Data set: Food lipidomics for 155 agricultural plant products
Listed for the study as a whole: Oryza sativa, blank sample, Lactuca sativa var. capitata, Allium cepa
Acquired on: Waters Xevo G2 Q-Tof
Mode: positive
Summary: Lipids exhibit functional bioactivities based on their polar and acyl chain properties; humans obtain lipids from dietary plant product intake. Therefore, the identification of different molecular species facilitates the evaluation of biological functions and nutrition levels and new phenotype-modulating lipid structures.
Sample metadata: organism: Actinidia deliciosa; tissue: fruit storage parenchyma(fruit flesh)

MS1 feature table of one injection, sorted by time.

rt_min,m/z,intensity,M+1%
5.75,710.669,8.9e2,46
5.75,716.512,5.8e2,-
5.75,692.517,3.2e2,-
5.75,1022.793,3.0e2,-
5.76,710.658,8.1e2,-
5.76,945.723,7.5e2,-
5.76,758.569,4.7e2,-
5.76,966.769,4.3e2,-
5.76,665.602,4.0e2,-
5.76,891.718,3.5e2,-
5.76,911.668,3.1e2,-
5.76,778.544,2.6e2,-
5.76,692.611,2.2e2,-
5.76,915.565,9.4e2,-
5.76,1071.799,3.8e2,-
5.76,816.664,3.5e2,-
5.76,932.758,3.2e2,-
5.76,826.616,2.9e2,-
5.76,870.542,2.5e2,-
5.77,690.611,4.0e2,-
5.77,165.134,2.4e2,-
5.77,147.924,2.3e2,-
5.78,945.739,9.3e2,83
5.78,925.704,9.0e2,-
5.78,994.781,3.5e2,-
5.78,1000.617,2.5e2,-
5.78,964.803,2.4e2,-
5.79,1038.837,7.6e2,-
5.79,892.712,5.8e2,-
5.79,930.685,5.6e2,-
5.79,875.705,5.4e2,-
5.79,125.108,4.6e2,-
5.79,843.677,3.8e2,-
5.80,978.780,6.7e2,-
5.80,843.712,5.2e2,-
5.80,938.785,4.1e2,-
5.80,1021.791,2.8e2,-
5.80,718.544,2.5e2,-
5.80,279.155,2.5e2,-
5.81,1020.770,4.3e2,-
5.81,909.626,4.3e2,-
5.81,1039.854,3.6e2,-
5.81,847.655,2.3e2,-
5.82,1004.757,4.6e2,-
5.82,860.656,3.5e2,-
5.83,170.126,8.0e2,-
5.83,929.682,7.5e2,-
5.83,869.555,5.1e2,40
5.83,835.651,4.6e2,-
5.83,938.735,3.2e2,-
5.83,183.151,2.8e2,-
5.83,780.563,2.5e2,-
5.84,149.930,8.9e2,-
5.84,188.958,6.4e2,-
5.84,843.694,5.6e2,-
5.84,968.740,4.4e2,-
5.84,959.652,4.4e2,-
5.84,1020.784,3.6e2,-
5.84,927.742,3.2e2,-
5.85,149.023,9.2e2,-
5.85,967.788,5.7e2,-
5.85,896.743,4.4e2,-
5.85,129.100,4.4e2,-
5.85,932.729,3.0e2,-
5.85,954.756,3.0e2,-
5.85,964.754,2.7e2,-
5.85,392.278,2.6e2,-
5.85,967.765,8.7e2,-
5.85,859.646,5.1e2,-
5.85,994.767,3.8e2,-
5.85,960.609,3.4e2,-
5.85,953.783,3.4e2,-
5.85,832.711,3.2e2,-
5.85,836.639,2.9e2,-
5.85,870.685,2.8e2,-
5.86,952.751,6.0e2,-
5.86,1041.831,3.0e2,-
5.87,341.304,8.6e2,-
5.87,915.712,6.9e2,-
5.87,959.628,6.1e2,-
5.88,654.600,6.7e2,-
5.88,788.614,4.5e2,-
5.89,907.733,7.4e2,-
5.89,339.289,7.3e2,-
5.89,760.588,6.6e2,-
5.89,595.560,5.0e2,-
5.89,785.596,4.8e2,-
5.89,715.513,3.4e2,-
5.89,142.121,3.3e2,-
5.89,906.759,2.6e2,-
5.91,786.600,8.2e2,-
5.91,215.015,6.7e2,-
5.91,880.709,6.5e2,-
5.91,690.510,5.6e2,-
5.91,428.426,5.1e2,-
5.91,411.397,4.3e2,-
5.91,183.148,4.2e2,-
5.91,923.750,2.9e2,-
5.91,930.706,2.5e2,-
5.93,1046.793,9.0e2,-
